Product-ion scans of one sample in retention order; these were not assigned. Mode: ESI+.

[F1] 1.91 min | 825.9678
strong (>30%): 825.972
medium (5-30%): 183.909 229.917 245.907 247.884 254.928 265.894 266.863 274.935 275.909 285.907 305.015 329.979 357.908 406.963 415.021 449.919 469.947 534.012 561.921 581.946 582.884 583.929 601.948 677.819 694.945 712.959 823.037

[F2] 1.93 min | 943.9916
strong (>30%): 943.982
medium (5-30%): 248.105 271.094 283.080 299.090 333.833 421.969 445.070 639.059 661.203 674.268 726.995 794.861 921.973 941.476
weak (<5%): 479.048 485.138 564.346

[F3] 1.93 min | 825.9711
strong (>30%): 825.972
medium (5-30%): 229.936 245.893 266.901 272.939 283.896 322.152 335.913 337.893 339.949 344.006 345.975 356.913 357.912 366.761 367.384 373.977 376.899 447.923 451.973 472.888 581.927 582.893 582.921 644.033 693.942 712.919 822.013

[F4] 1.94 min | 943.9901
strong (>30%): 943.990
medium (5-30%): 385.145 420.033 463.027 499.029 525.205 902.023
weak (<5%): 355.737 545.889 912.064

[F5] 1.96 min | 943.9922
strong (>30%): 943.984
medium (5-30%): 228.906 283.063 411.946 425.478 438.944 514.711 594.669 678.971 679.168 689.211 703.136 823.086 922.020 940.999 941.309

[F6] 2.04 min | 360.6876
strong (>30%): 110.070 116.072 360.687
medium (5-30%): 118.055 118.071 129.103 176.119 181.067 185.950 217.129 217.147 236.120 245.101 245.127 251.144 253.125 254.125 264.136 269.171 286.054 317.065 333.018 333.036 333.073 337.160 344.195 351.680 357.215

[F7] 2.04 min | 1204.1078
strong (>30%): 283.107 943.988
medium (5-30%): 284.109 317.077 318.089 418.986 474.177 495.224 508.746 575.103 685.007 790.041 824.050 926.330 943.746 943.879 944.974 945.985 993.326
weak (<5%): 627.054 746.075 942.416 944.322

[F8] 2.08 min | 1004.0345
strong (>30%): 943.994 945.012
medium (5-30%): 86.908 252.088 296.096 356.690 477.270 487.742 514.629 564.228 657.962 675.283 703.239 881.989 922.018 929.891 946.006
weak (<5%): 391.320 511.059 945.795

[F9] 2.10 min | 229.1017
strong (>30%): 181.097 229.104
medium (5-30%): 116.083 125.073 165.054 181.061 182.098 183.147

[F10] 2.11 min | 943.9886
strong (>30%): 943.996
medium (5-30%): 180.054 423.054 433.476 525.232 617.806 637.621 677.976 731.095 808.207 902.025
weak (<5%): 564.740 707.083 752.717 826.824

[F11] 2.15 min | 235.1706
strong (>30%): 235.173
medium (5-30%): 99.984 111.080 156.083 165.135 167.093 179.098

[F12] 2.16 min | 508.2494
strong (>30%): 508.255
medium (5-30%): 93.047 110.071 185.093 227.110 233.106 247.059 291.108 314.166 350.171 391.205 392.212 419.199 421.191 446.226 464.992
weak (<5%): 87.052 314.129 344.192 370.167 373.185 387.239 401.777 505.254

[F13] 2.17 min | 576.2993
strong (>30%): 217.115 235.118 252.138 266.121 314.170
medium (5-30%): 101.068 199.071 207.130 218.114 219.126 220.118 226.119 236.123 257.129 259.141 267.144 293.189 294.118 313.210 315.149 339.195 363.184 467.280 476.255 508.147 545.324 573.307 574.328

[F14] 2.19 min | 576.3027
strong (>30%): 217.117 266.125 314.172 315.179
medium (5-30%): 101.070 156.066 166.059 167.160 207.118 208.128 235.115 248.106 249.101 259.151 276.109 294.124 295.130 315.143 329.132 345.163 350.124 363.678 375.138 391.170 465.234 500.229 573.296 576.302

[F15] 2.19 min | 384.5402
strong (>30%): 101.071 155.091 217.117 235.117 266.125 314.176
medium (5-30%): 138.069 166.063 183.147 185.095 193.104 195.082 207.123 211.147 213.115 235.075 244.165 246.142 248.111 249.094 252.145 259.070 267.123 296.161 300.151 318.152 328.150 363.175

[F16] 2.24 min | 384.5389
strong (>30%): 101.073 110.071 215.137 235.120 249.098 266.125 272.167 296.163 314.171 315.171
medium (5-30%): 181.106 208.108 213.126 217.099 217.124 229.160 230.161 244.153 252.043 252.138 259.079 267.124 268.123 283.154 286.177 300.133 321.202 328.136

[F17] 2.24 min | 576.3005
strong (>30%): 217.120 235.116 266.120 314.175
medium (5-30%): 155.091 165.072 174.106 181.094 185.087 203.104 218.114 229.167 240.144 249.100 276.122 300.144 315.173 336.175 349.177 363.182 380.160 391.185 406.166 428.204 458.241 472.238 483.216 501.236

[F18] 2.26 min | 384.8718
strong (>30%): 183.146 199.108 217.121 249.093 266.128 268.158 296.171
medium (5-30%): 101.076 110.075 155.082 169.091 196.006 205.084 207.096 208.110 209.080 213.139 217.099 227.103 231.088 268.179 272.162 296.149 301.150 315.184 317.677 358.156 363.181

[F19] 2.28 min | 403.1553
strong (>30%): 403.157
medium (5-30%): 175.103 274.057 313.263 341.058
weak (<5%): 171.068 401.124

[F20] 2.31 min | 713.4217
strong (>30%): 713.414
medium (5-30%): 201.009 226.119 252.840 292.857 352.154 367.113 371.189 394.170 423.086 450.996 486.208 486.275 489.209 493.314 531.112 550.208 569.225 585.302
weak (<5%): 342.157 487.257 488.298

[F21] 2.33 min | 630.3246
strong (>30%): 244.129 630.332
medium (5-30%): 217.121 218.094 222.121 223.080 233.180 241.138 245.133 304.165 320.179 320.872 359.205 367.242 369.196 371.185 383.243 387.204 387.228 388.207 391.192 392.203 401.221 415.213 515.141 528.162 627.366 628.374

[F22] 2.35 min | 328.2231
strong (>30%): 229.152 328.227
medium (5-30%): 183.112 198.140 235.992 326.028

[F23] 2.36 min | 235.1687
strong (>30%): 118.078 179.105

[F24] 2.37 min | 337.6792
strong (>30%): 143.119 171.113 244.129
medium (5-30%): 113.086 130.039 144.124 147.075 156.087 169.090 173.121 182.074 198.126 203.131 217.124 227.100 228.106 233.130 234.120 238.150 245.120 261.085 263.092 269.189 313.197 332.175 334.091

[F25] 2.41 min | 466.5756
strong (>30%): 166.052 265.123
medium (5-30%): 134.030 191.084 195.115 202.100 218.121 220.075 227.176 234.135 245.131 252.121 266.128 269.137 270.150 276.112 278.149 294.155 296.173 303.129 315.135 345.151 350.217 360.092 392.170 413.244 448.282 463.207

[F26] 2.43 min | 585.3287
strong (>30%): 148.062 169.131 180.111 197.135 199.127 202.105 226.113 235.111 242.152 243.156 321.187 326.204 332.134 341.229 344.176 357.172 358.183 360.180 390.089 401.133 469.254 485.205 487.260 507.165 541.267 544.991 553.059
medium (5-30%): 438.059

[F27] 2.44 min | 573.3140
strong (>30%): 573.318
medium (5-30%): 179.048 189.089 189.119 197.097 217.120 235.124 244.124 245.137 263.143 266.128 312.161 314.182 331.159 414.235 420.093 447.256 476.262 524.345 530.181 556.280
weak (<5%): 157.107 169.104 181.130 212.037 315.185 332.194 526.282

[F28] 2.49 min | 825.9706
strong (>30%): 825.974
medium (5-30%): 107.964 198.939 245.882 245.910 249.927 262.885 263.900 284.126 330.112 337.898 358.900 360.148 386.167 389.986 434.926 449.932 516.601 544.211 555.019 557.098 581.935 582.926 607.329 658.267 768.363 822.036 823.028

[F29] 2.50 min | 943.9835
strong (>30%): 180.058 233.119 257.119 289.039 294.142 296.137 297.159 332.019 373.170 384.178 384.835 422.887 426.200 448.929 462.205 525.923 548.768 551.088 577.947 652.067 731.112 941.026 942.471
medium (5-30%): 374.972 487.755 572.689 651.056 888.357

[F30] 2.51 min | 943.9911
strong (>30%): 943.996
medium (5-30%): 214.920 235.075 269.982 273.164 284.122 300.176 373.846 392.106 445.163 454.918 462.025 468.236 492.290 507.985 522.166 527.285 535.123 545.958 555.130 579.845 580.101 730.360 736.336 803.244 887.341 901.997 923.010

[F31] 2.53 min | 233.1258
strong (>30%): 233.124
medium (5-30%): 161.133 193.082
weak (<5%): 229.973

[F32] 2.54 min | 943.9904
strong (>30%): 943.998
medium (5-30%): 233.092 284.117 315.067 319.046 340.168 400.831 404.159 471.095 474.016 474.086 542.713 543.209 559.272 576.270 610.315 615.947 619.001 634.032 656.325 730.372 902.011
weak (<5%): 285.125 434.147 487.016 513.242 673.172 892.464

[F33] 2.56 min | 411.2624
strong (>30%): 169.134 215.136 298.177 411.264
medium (5-30%): 88.100 97.027 181.090 182.105 197.123 199.144 200.029 201.050 201.068 213.119 213.165 253.113 298.125 299.182 313.191 370.675 387.204 393.260 401.184
weak (<5%): 322.131 388.182

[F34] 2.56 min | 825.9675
strong (>30%): 825.971
medium (5-30%): 208.961 243.937 248.909 250.914 258.064 263.891 265.908 267.871 301.927 308.937 321.043 321.923 337.894 357.899 391.153 429.134 435.165 512.225 531.306 561.257 561.943 590.611 676.363 688.182 693.943 696.966 789.444

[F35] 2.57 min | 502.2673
strong (>30%): 217.122 240.135 369.200 370.154
medium (5-30%): 120.083 171.147 173.086 197.127 222.110 227.109 249.138 291.082 307.202 314.134 314.183 331.113 333.122 359.202 367.153 386.112 388.210 411.160 462.995 473.159 499.245 500.272

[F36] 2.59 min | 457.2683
strong (>30%): 181.094 455.216 455.263 457.272
medium (5-30%): 101.109 199.130 217.087 221.129 226.125 227.105 231.171 245.145 310.216 325.190 339.135 339.207 341.195 393.233 393.259 425.259 448.239 455.180
weak (<5%): 360.185

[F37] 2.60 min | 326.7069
strong (>30%): 185.165 213.162 244.130 310.217
medium (5-30%): 86.096 120.062 147.077 169.137 170.133 183.146 185.120 186.172 197.131 211.146 227.102 245.106 245.123 246.127 266.165 283.205 285.278 294.178 306.938 311.207 312.198 314.108
weak (<5%): 136.853 213.127

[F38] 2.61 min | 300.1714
strong (>30%): 116.071
medium (5-30%): 117.075 198.112 223.117 238.053 241.148 249.135 275.107 275.271 283.099 283.944 284.184 292.177

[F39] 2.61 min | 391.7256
strong (>30%): 200.138
medium (5-30%): 84.080 110.086 136.047 147.078 148.196 175.065 177.045 193.131 200.063 201.152 202.143 209.129 211.142 248.126 256.942 279.166 280.195 285.086 308.201 325.228 329.077 332.115 383.723 388.827
weak (<5%): 177.088 356.769

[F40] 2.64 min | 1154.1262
strong (>30%): 943.987
medium (5-30%): 211.149 233.139 299.178 343.225 384.993 402.061 413.737 455.203 483.146 490.705 594.044 652.403 665.368 666.280 684.620 943.904 944.977 945.008 945.995 1064.415 1120.116
weak (<5%): 499.954 705.041 830.284 874.781 894.319 1069.440

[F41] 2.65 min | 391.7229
strong (>30%): 147.077 200.136 228.134
medium (5-30%): 86.101 101.059 126.047 130.049 167.034 183.114 195.072 195.109 207.101 212.104 228.196 229.140 230.113 242.117 248.125 258.104 260.066 278.160 294.184 308.197 309.196 329.083 330.080 347.206 356.084

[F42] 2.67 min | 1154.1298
strong (>30%): 943.988 944.989
medium (5-30%): 266.124 267.084 452.974 461.159 486.040 487.716 598.411 674.310 698.159 710.820 714.249 782.990 864.106 891.697 911.647 943.840 978.102 978.289 1025.188 1097.516
weak (<5%): 567.955

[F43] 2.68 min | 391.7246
strong (>30%): 147.077 155.118 200.141 228.138
medium (5-30%): 126.063 141.104 148.079 156.124 167.082 176.075 183.115 183.142 195.109 200.113 201.139 211.145 212.149 214.163 215.112 229.131 229.152 241.093 246.957 248.120 251.112 291.134 308.193 312.201

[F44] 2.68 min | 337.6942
strong (>30%): 185.163 213.158 217.139 244.132
medium (5-30%): 98.099 110.070 120.083 152.030 180.071 183.117 186.149 197.038 210.106 213.195 214.167 231.125 243.112 244.166 252.162 266.109 279.215 288.177 308.200 320.142 334.167 335.178 336.183

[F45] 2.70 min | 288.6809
strong (>30%): 110.071 116.070
medium (5-30%): 86.093 93.043 126.054 223.159 224.153 224.174 242.910 251.123 251.155 265.065 269.157 279.134

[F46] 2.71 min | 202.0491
strong (>30%): 202.051
medium (5-30%): 115.978 183.100

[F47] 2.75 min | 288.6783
strong (>30%): 110.071 116.072 251.153
medium (5-30%): 86.098 93.040 111.070 176.119 178.133 205.136 217.156 223.152 233.131 251.114 252.158
weak (<5%): 117.079 265.077 280.098

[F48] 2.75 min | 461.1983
strong (>30%): 235.110 249.126 266.123 296.150 360.194 363.172 461.200
medium (5-30%): 118.088 150.061 155.092 157.124 167.112 197.126 201.130 214.116 221.104 229.157 237.133 238.216 250.138 253.123 263.141 268.147 272.152 314.924 315.164 342.190 459.257

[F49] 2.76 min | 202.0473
strong (>30%): 202.045
medium (5-30%): 167.106 179.990 185.031

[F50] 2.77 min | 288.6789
strong (>30%): 110.072 116.071 251.150
medium (5-30%): 86.098 117.076 178.130 223.156 224.159 229.153
weak (<5%): 117.063 166.059 252.155

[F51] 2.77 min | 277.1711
strong (>30%): 86.096 132.100 167.071 183.150 212.096 229.158
medium (5-30%): 87.094 153.062 184.812 195.068 196.067 197.059 205.081 211.142 212.118 212.142 217.112 220.149 222.139 229.997 230.153 231.007 240.108 254.160 261.127

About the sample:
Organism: Staphylococcus aureus
Mass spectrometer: maXis
Study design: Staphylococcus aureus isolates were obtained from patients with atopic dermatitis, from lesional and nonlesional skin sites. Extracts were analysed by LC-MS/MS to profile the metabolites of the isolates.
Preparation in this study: Extraction with 50/50 ethyl acetate/methanol, cleanup on Oasis HLB SPE cartridges (30 mg), LC-MS/MS on a maXis instrument.
Extract: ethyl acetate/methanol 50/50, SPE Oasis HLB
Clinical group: atopic dermatitis
Material: bacterial isolate extract
Dataset: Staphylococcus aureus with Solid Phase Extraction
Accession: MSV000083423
